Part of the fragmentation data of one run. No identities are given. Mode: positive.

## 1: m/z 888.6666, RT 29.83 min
291.246 511
309.270 685
333.238 395
339.271 465
352.026 488
356.294 453
395.287 407
430.371 976
448.327 372
449.332 349
452.331 929
459.326 639
462.273 558
487.659 383
492.220 395
495.449 383
500.284 999
505.526 395
509.250 407
513.202 349
525.358 441
526.530 395
527.430 337
618.364 523
720.451 430
737.601 349
808.474 407
872.678 720

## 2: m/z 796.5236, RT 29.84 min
91.046 37
117.068 24
119.078 28
163.074 35
251.039 63
291.232 54
295.161 26
319.238 63
337.252 100
355.264 999
356.265 137
373.274 36
391.201 368
392.208 65
409.323 50
607.567 42
727.531 62
728.514 36
745.531 197
746.538 89
747.532 27
763.544 193
764.549 92
765.569 32
781.552 450
782.567 153
783.569 60
796.518 899

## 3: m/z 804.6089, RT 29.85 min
117.089 28
255.212 24
265.154 26
283.182 27
285.281 56
295.211 20
309.196 40
329.302 72
355.090 20
383.287 20
397.259 27
413.262 83
414.184 89
415.202 26
415.272 41
416.343 24
417.264 24
441.243 25
487.284 24
529.323 36
563.499 25
617.544 25
714.624 28
715.617 24
787.580 190
788.574 218
789.591 117
804.600 999

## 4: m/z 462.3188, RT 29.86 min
91.045 23
95.082 69
107.089 32
109.096 37
111.106 24
123.111 27
279.231 999
280.236 91
311.256 324
326.269 490
327.272 113
344.272 105
345.275 21
460.398 21

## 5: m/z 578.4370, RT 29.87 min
93.068 415
105.067 316
115.075 273
117.088 584
270.232 252
273.142 368
283.176 279
287.186 279
291.215 478
292.228 289
295.202 252
295.279 268
323.211 326
326.264 368
349.258 726
355.294 252
379.198 258
407.287 689
425.320 478
443.252 263
465.323 352
534.473 337
541.360 300
559.355 326
575.386 373
575.509 999
576.323 662
576.527 741

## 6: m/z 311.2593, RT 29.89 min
91.048 261
91.896 95
92.048 134
95.078 999
97.089 238
101.044 124
105.063 274
107.088 317
109.108 561
111.030 118
117.064 95
121.104 304
125.053 78
136.128 95
149.184 108
151.153 163
252.285 75
256.074 78
261.224 199
262.219 232
266.023 157
279.213 245
281.276 157
293.230 95
295.209 108
299.257 294
309.297 111
311.255 176

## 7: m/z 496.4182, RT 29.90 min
88.069 27
91.052 24
93.069 21
96.077 23
97.089 22
105.074 45
106.086 44
117.061 24
133.091 22
283.175 999
284.174 119
285.170 32
325.218 24
327.177 25
353.308 32
363.256 28
400.290 50
429.296 23
437.338 29
449.274 33
450.255 24
451.401 25
463.385 24
465.218 26
477.390 27
479.394 29
494.314 45
494.564 625

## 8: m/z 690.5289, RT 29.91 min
109.105 32
117.090 30
280.270 40
282.266 23
291.229 30
308.288 32
313.260 31
317.251 28
331.261 37
335.256 64
337.200 60
341.335 28
355.216 108
369.380 24
413.187 28
481.345 129
482.346 45
539.400 74
540.387 25
549.486 999
550.488 404
551.501 126
552.503 33
673.479 133
674.476 68
687.530 40
688.475 52
688.685 37

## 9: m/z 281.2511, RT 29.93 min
95.078 999
97.005 383
97.049 360
100.070 616
105.069 488
110.135 500
137.128 523
163.056 163
261.084 383
267.179 395
268.051 197
270.162 128
271.866 93
279.097 290
279.297 441

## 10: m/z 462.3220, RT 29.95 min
91.047 51
95.080 48
107.083 27
109.096 23
121.096 40
123.109 20
261.218 33
279.233 691
280.251 65
311.257 271
312.265 22
326.268 999
327.276 189
344.277 213
345.275 26

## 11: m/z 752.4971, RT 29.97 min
91.047 25
103.042 5
107.083 6
115.083 5
117.066 8
121.067 11
163.083 34
270.199 5
289.256 7
291.230 23
292.235 6
295.160 20
321.232 6
335.251 10
339.178 6
355.256 9
365.248 6
371.250 6
372.258 6
373.262 5
382.313 28
573.413 6
735.462 18
736.477 10
748.505 6
749.479 6
750.624 8
752.492 999

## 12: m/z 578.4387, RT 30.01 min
97.058 218
101.052 141
107.081 168
115.077 168
117.089 561
119.079 317
130.064 148
291.209 770
292.220 254
313.299 168
349.255 999
367.267 177
371.239 249
407.311 548
408.330 234
425.306 168
426.316 155
465.335 429
483.346 357
505.296 139
523.366 278
524.364 184
530.347 148
531.401 218
575.361 141
575.538 173
576.382 299
576.546 346

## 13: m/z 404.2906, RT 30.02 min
101.054 33
105.051 42
107.116 28
113.097 29
121.091 28
129.006 34
195.177 31
259.172 32
264.180 30
268.109 36
278.231 28
279.241 32
293.268 30
295.215 46
296.214 30
297.230 56
322.242 35
325.287 28
341.259 31
352.296 32
353.274 33
359.235 51
371.285 27
372.214 30
372.300 27
387.321 28
402.332 319
404.289 999

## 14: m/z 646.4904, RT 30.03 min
271.155 85
287.237 101
291.226 311
293.179 214
311.181 840
311.298 100
312.176 215
319.236 109
331.256 443
337.242 164
344.210 87
349.269 176
355.213 146
379.121 94
379.299 100
437.322 397
455.347 79
495.360 289
495.524 89
496.371 145
627.462 127
628.425 80
629.456 627
630.455 390
631.455 152
643.466 108
644.511 140
646.488 999

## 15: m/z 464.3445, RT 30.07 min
91.044 38
95.078 35
105.069 35
107.080 34
109.096 65
127.111 26
261.218 50
279.234 999
280.233 221
281.250 23
297.243 35
311.256 470
312.260 75
313.269 25
326.272 36
327.266 20
337.256 48
344.271 22
355.261 148
356.260 50
411.332 44
412.318 24
429.335 124
430.347 39
462.351 22

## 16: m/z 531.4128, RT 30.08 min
93.060 72
97.067 64
104.997 999
105.067 183
109.082 54
111.105 60
117.065 114
120.055 52
273.207 121
291.217 110
299.162 73
311.232 54
313.259 51
335.293 58
345.209 472
346.229 94
347.202 132
357.163 50
375.342 54
405.380 54
467.292 111
477.427 75
493.367 54
495.423 115
513.298 51
514.394 50
529.365 131
531.414 411

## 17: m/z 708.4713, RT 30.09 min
91.048 13
117.068 18
121.062 23
133.086 10
163.085 32
291.231 34
292.222 11
295.140 26
296.167 11
309.272 18
311.302 12
335.260 19
336.250 13
379.225 8
383.203 9
399.219 9
423.303 8
521.424 25
565.302 19
565.513 12
573.416 8
669.404 8
691.428 24
692.465 13
694.666 18
704.909 8
705.523 13
708.469 999

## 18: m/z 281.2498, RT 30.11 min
95.076 520
109.098 406
117.089 520
119.084 312
149.004 458
192.172 468
206.014 239
265.176 395
267.220 385
279.097 999
279.236 635

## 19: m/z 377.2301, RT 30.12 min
76.978 148
100.077 265
103.043 193
105.063 160
117.064 193
147.081 140
156.146 975
157.192 185
266.241 136
266.931 156
273.230 160
274.215 148
279.128 128
292.220 156
294.255 140
298.108 152
299.208 140
317.239 140
320.135 156
335.266 180
337.262 160
340.295 136
358.174 165
360.332 325
360.429 177
362.306 156
375.278 999
375.453 148

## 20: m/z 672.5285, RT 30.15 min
97.096 13
105.069 12
109.097 12
133.082 16
283.170 19
285.276 97
286.275 16
309.204 17
329.312 88
330.310 15
347.299 14
353.225 19
369.186 12
380.325 18
397.238 19
407.286 18
459.279 162
460.275 28
479.388 14
535.470 223
567.458 29
611.484 30
641.405 13
655.500 544
656.503 234
657.513 50
670.461 19
672.522 999

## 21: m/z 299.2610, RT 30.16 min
95.078 645
105.037 493
109.106 367
122.064 683
269.033 632
279.210 442
282.266 544
283.177 999
284.176 898

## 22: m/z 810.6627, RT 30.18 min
117.094 434
145.125 286
146.116 200
279.805 220
283.258 193
289.245 999
291.236 262
293.221 217
308.261 224
349.270 193
361.291 779
362.285 200
369.368 310
407.303 424
408.318 241
423.312 979
433.353 458
434.353 382
465.333 334
503.355 183
505.401 465
506.396 300
523.365 183
558.430 286
649.542 224
793.600 403
794.633 703
810.666 568

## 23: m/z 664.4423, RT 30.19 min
91.049 39
95.079 32
115.087 19
117.066 33
119.077 29
121.062 36
131.084 19
163.078 23
291.230 78
295.157 33
308.289 64
309.280 350
310.292 123
311.304 40
335.252 36
351.308 26
368.289 26
369.353 24
441.321 24
521.270 43
521.445 49
522.459 26
523.470 915
524.470 307
525.479 71
661.500 20
662.656 88
664.438 999

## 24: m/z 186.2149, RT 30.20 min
116.080 289
127.082 266
128.136 296
130.151 999
131.158 259

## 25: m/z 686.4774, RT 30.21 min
109.097 59
111.079 50
133.084 52
267.194 48
277.222 92
295.143 53
308.289 70
309.276 84
313.244 61
353.227 77
369.367 72
413.382 50
429.073 48
459.279 60
487.302 66
495.455 73
496.423 74
503.300 85
545.458 75
549.483 999
550.496 92
643.428 50
652.424 48
653.417 62
667.476 59
669.484 70
684.450 89
686.487 802

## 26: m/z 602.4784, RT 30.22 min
91.053 211
95.077 340
105.054 265
111.070 189
117.087 302
291.248 216
305.248 999
309.270 194
311.184 772
312.181 235
325.279 292
335.261 575
336.259 224
345.294 275
349.256 192
393.309 205
407.353 194
415.236 278
441.338 224
447.370 197
451.344 440
469.307 213
584.452 257
585.424 475
586.418 508
599.542 270
600.538 267
602.471 759

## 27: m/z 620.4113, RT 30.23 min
91.050 958
92.052 486
95.078 729
105.059 432
107.046 466
163.073 459
277.212 459
291.228 641
295.165 715
311.209 466
353.247 749
355.269 587
441.316 466
459.307 506
469.293 473
477.268 479
485.323 486
553.414 735
567.470 546
571.427 938
575.510 729
587.474 466
603.390 655
604.475 709
617.381 621
617.573 553
618.400 891
618.575 999

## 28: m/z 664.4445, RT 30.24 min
91.045 54
105.063 14
115.084 23
117.071 17
121.064 22
163.077 54
291.235 68
295.152 28
308.296 20
309.281 59
310.305 28
335.257 53
339.183 13
351.303 30
367.297 22
369.324 23
521.278 13
521.455 28
522.462 17
523.472 426
524.475 169
525.480 25
647.418 28
648.426 15
648.604 14
661.629 15
662.640 39
664.439 999

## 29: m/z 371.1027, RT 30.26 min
105.072 110
106.033 89
106.086 94
111.042 92
117.061 87
131.093 87
264.260 124
269.062 112
277.258 158
281.246 105
283.262 302
299.247 87
323.192 115
324.320 362
329.273 89
335.276 284
337.276 128
338.296 247
341.178 105
342.331 94
351.383 110
353.281 167
355.044 131
355.235 188
355.373 92
368.411 298
369.293 543
369.411 999

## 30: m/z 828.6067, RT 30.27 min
106.081 86
319.230 126
320.246 126
325.285 95
331.261 75
338.251 79
348.222 75
355.257 79
369.282 999
370.279 552
371.262 205
372.255 230
387.299 79
406.092 84
437.323 81
549.194 89
652.497 82
663.458 93
676.556 81
758.505 77
775.547 231
776.536 282
777.549 135
793.578 273
794.553 280
795.559 186
811.604 103
812.576 228

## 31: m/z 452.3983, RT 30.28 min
95.041 212
100.082 221
103.041 203
117.063 236
123.067 259
123.123 269
133.085 259
279.106 198
279.226 740
280.243 207
315.188 476
360.214 254
377.308 231
380.187 193
395.354 226
399.323 207
400.468 198
405.293 221
407.331 245
408.428 203
413.195 367
414.284 207
419.370 537
421.216 217
435.313 306
436.449 264
450.300 613
450.382 999

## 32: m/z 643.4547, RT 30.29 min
117.067 60
283.264 260
284.268 90
291.245 74
301.265 65
309.280 999
310.288 227
311.186 95
311.286 115
323.186 55
331.266 51
335.265 60
337.242 93
345.280 56
349.266 112
353.295 55
355.235 60
437.332 77
455.360 142
456.357 78
459.267 55
473.367 62
495.359 77
496.380 48
629.458 67
640.580 333
641.356 170
641.592 416

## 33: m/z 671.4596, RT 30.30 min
91.052 226
107.078 215
117.079 256
133.102 185
265.156 248
285.275 237
307.160 229
309.202 166
337.265 250
349.257 174
353.195 264
358.346 169
364.301 180
365.237 261
373.332 185
407.298 316
413.261 177
459.280 999
533.413 193
535.411 321
608.399 191
620.414 166
635.454 250
655.496 904
656.520 389
668.569 319
668.790 185
669.406 779

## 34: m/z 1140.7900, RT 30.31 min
99.037 66
133.079 59
277.209 241
278.218 91
303.228 97
311.225 61
317.234 180
318.127 52
321.254 58
325.255 65
333.220 115
335.240 704
336.241 165
353.246 242
354.256 154
361.249 139
362.253 57
379.266 363
380.272 191
381.263 61
397.274 402
398.268 203
485.323 127
529.337 93
596.322 76
1069.682 96
1138.822 245
1140.780 999

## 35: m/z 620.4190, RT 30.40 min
91.046 100
92.054 28
105.064 15
107.078 9
109.093 10
121.063 32
133.100 11
163.074 107
164.078 13
291.230 100
292.241 14
295.159 46
307.180 11
309.277 223
310.276 22
335.264 26
359.203 20
441.338 12
477.258 56
478.254 15
485.339 22
486.334 15
487.356 10
505.329 17
573.357 10
603.382 29
604.394 24
620.416 999

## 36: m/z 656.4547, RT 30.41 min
109.112 168
117.081 196
133.087 357
300.188 160
308.296 211
309.195 204
327.217 230
337.312 278
340.227 300
357.336 350
358.327 180
363.140 156
379.257 237
399.268 201
459.270 999
459.417 170
515.347 160
517.426 232
613.548 196
615.388 263
621.533 180
622.385 180
636.575 228
639.502 182
641.476 481
642.475 175
653.453 180
654.595 302

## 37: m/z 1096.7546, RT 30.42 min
117.076 43
277.217 332
278.217 86
293.183 52
317.224 165
318.242 71
321.245 71
333.215 59
335.237 777
336.246 147
353.243 381
354.244 65
361.261 51
362.243 43
379.264 264
380.268 140
397.275 419
398.279 111
399.281 65
415.280 127
433.295 90
467.328 43
591.361 41
596.271 54
691.455 46
1025.695 79
1026.705 53
1096.748 999

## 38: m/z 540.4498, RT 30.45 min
101.053 65
102.028 24
117.074 40
133.085 82
283.169 64
284.176 30
285.276 206
286.286 28
327.201 538
328.200 51
329.304 216
330.307 30
336.294 62
391.352 41
413.318 173
435.361 41
436.372 34
467.420 34
479.389 96
523.422 999
523.616 35
524.212 26
524.420 319
525.386 127
537.491 50
538.378 35
538.575 228
540.449 229

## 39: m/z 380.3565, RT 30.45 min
91.046 23
95.080 21
100.106 114
101.115 12
107.082 10
109.096 25
110.050 10
263.233 15
281.293 13
282.290 10
291.167 9
291.237 10
296.184 18
298.269 19
299.687 12
300.226 12
301.180 12
304.229 9
323.249 11
335.205 15
344.218 10
350.304 10
362.339 87
363.329 34
364.322 19
365.305 13
378.142 11
380.351 999

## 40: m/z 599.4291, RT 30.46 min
95.079 45
109.105 30
133.088 39
291.235 40
301.265 32
305.240 40
309.277 999
310.282 241
311.180 67
311.274 30
325.263 40
326.273 38
327.206 30
335.261 48
345.292 35
353.231 35
393.308 32
397.242 27
415.252 36
441.350 27
451.341 57
503.287 29
563.498 45
581.456 30
583.438 33
585.418 65
597.370 61
597.499 45

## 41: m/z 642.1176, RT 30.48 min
95.080 52
117.083 65
255.227 55
265.171 41
283.265 656
284.269 112
301.271 37
307.268 40
309.194 83
311.293 158
313.286 60
319.229 35
337.253 56
347.171 40
357.328 46
415.234 46
419.368 37
433.362 35
442.276 36
455.351 238
456.327 57
459.286 87
473.359 91
605.587 35
625.487 37
639.400 36
639.592 67
640.583 999

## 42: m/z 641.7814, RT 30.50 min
107.076 74
117.081 68
133.091 129
281.239 77
283.264 999
284.269 144
291.203 83
299.251 200
309.207 80
311.291 161
313.287 619
314.272 108
319.764 100
330.310 67
335.249 197
353.210 144
357.331 131
369.335 98
371.300 67
397.262 84
407.291 104
455.353 237
459.280 278
550.464 81
609.476 79
622.509 73
639.428 221
639.580 201

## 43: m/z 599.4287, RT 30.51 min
105.063 56
109.094 35
277.211 36
293.170 31
301.186 32
301.285 92
302.269 44
305.241 118
309.278 999
310.282 268
311.180 157
313.281 56
314.292 35
325.264 69
335.276 54
353.295 50
415.240 118
447.353 31
451.332 60
469.367 39
563.508 52
564.496 54
582.396 32
583.430 40
585.433 81
596.607 54
597.316 94
597.536 80

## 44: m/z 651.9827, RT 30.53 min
117.082 380
293.256 147
307.251 322
309.285 554
312.321 136
317.191 243
335.247 999
336.264 773
337.255 497
349.265 216
353.282 183
367.216 227
369.355 172
381.338 139
397.252 136
407.293 177
424.322 156
433.272 145
464.319 142
465.336 420
477.317 150
499.353 139
616.455 142
633.382 161
634.613 229
635.364 147
649.492 833
650.432 519

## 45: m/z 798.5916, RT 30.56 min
109.097 114
275.194 73
283.257 202
335.234 132
337.248 90
353.247 290
354.253 146
355.260 999
356.269 320
357.277 659
358.278 376
371.261 415
372.261 264
373.279 159
374.277 74
389.271 75
727.527 228
728.529 209
729.537 78
745.534 204
746.545 160
747.567 68
763.547 666
764.550 699
765.556 242
781.546 105
782.551 95
798.581 556

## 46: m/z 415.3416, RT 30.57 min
91.053 116
95.075 141
99.039 73
111.074 100
259.208 87
271.161 166
272.142 109
277.215 999
278.226 137
279.233 130
283.293 70
290.255 69
291.212 97
293.204 79
295.225 798
337.241 103
338.306 103
347.301 261
348.299 80
351.284 73
361.293 67
365.306 826
366.290 127
379.322 141
380.326 73
381.267 71
397.312 73
413.298 161

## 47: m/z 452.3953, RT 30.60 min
89.053 23
133.084 84
177.116 23
285.275 147
286.272 27
329.307 75
347.316 23
391.345 36
392.345 30
419.394 24
433.309 24
435.366 999
436.371 242
437.375 23
450.298 33
450.459 30
452.398 54

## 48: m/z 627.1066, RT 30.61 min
117.081 556
133.082 361
265.174 252
309.200 388
313.302 640
314.294 206
327.204 443
331.218 215
353.217 388
354.229 197
357.189 206
357.334 806
371.221 370
407.278 199
411.369 408
415.248 999
429.361 423
441.278 310
448.406 202
459.280 248
465.318 195
547.330 244
609.415 224
611.435 202
624.439 299
624.604 221
625.364 731
625.555 700

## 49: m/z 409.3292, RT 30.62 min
107.065 6
133.096 6
177.111 8
250.176 6
264.230 5
285.282 11
296.221 5
310.324 5
329.301 10
376.287 5
391.338 182
392.344 45
407.318 19
407.463 6
409.329 999

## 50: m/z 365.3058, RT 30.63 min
103.078 432
109.061 341
120.090 329
121.088 545
125.089 488
159.124 341
166.066 500
269.138 420
271.162 625
271.265 307
272.331 500
277.218 897
279.235 522
282.194 409
290.223 375
294.265 454
295.233 375
306.147 318
323.271 556
325.233 443
330.221 500
331.244 477
333.269 454
347.318 977
348.275 727
349.315 397
351.171 579
363.272 999

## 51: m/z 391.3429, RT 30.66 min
89.045 365
91.045 738
95.084 460
101.051 313
120.076 434
121.040 373
129.095 356
133.079 460
182.106 313
254.223 347
263.222 321
265.180 452
266.121 339
269.330 486
277.220 469
295.234 426
298.255 747
300.262 373
308.268 556
310.193 339
313.184 391
341.231 817
360.231 321
372.240 304
375.346 790
379.278 373
389.276 556
391.340 999

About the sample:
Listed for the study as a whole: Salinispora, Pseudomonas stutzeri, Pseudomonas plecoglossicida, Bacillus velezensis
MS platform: micrOTOF-Q II
Preparation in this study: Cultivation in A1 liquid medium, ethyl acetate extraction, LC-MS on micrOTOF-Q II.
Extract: ethyl acetate
Material: culture extract
Medium: A1 liquid medium
Data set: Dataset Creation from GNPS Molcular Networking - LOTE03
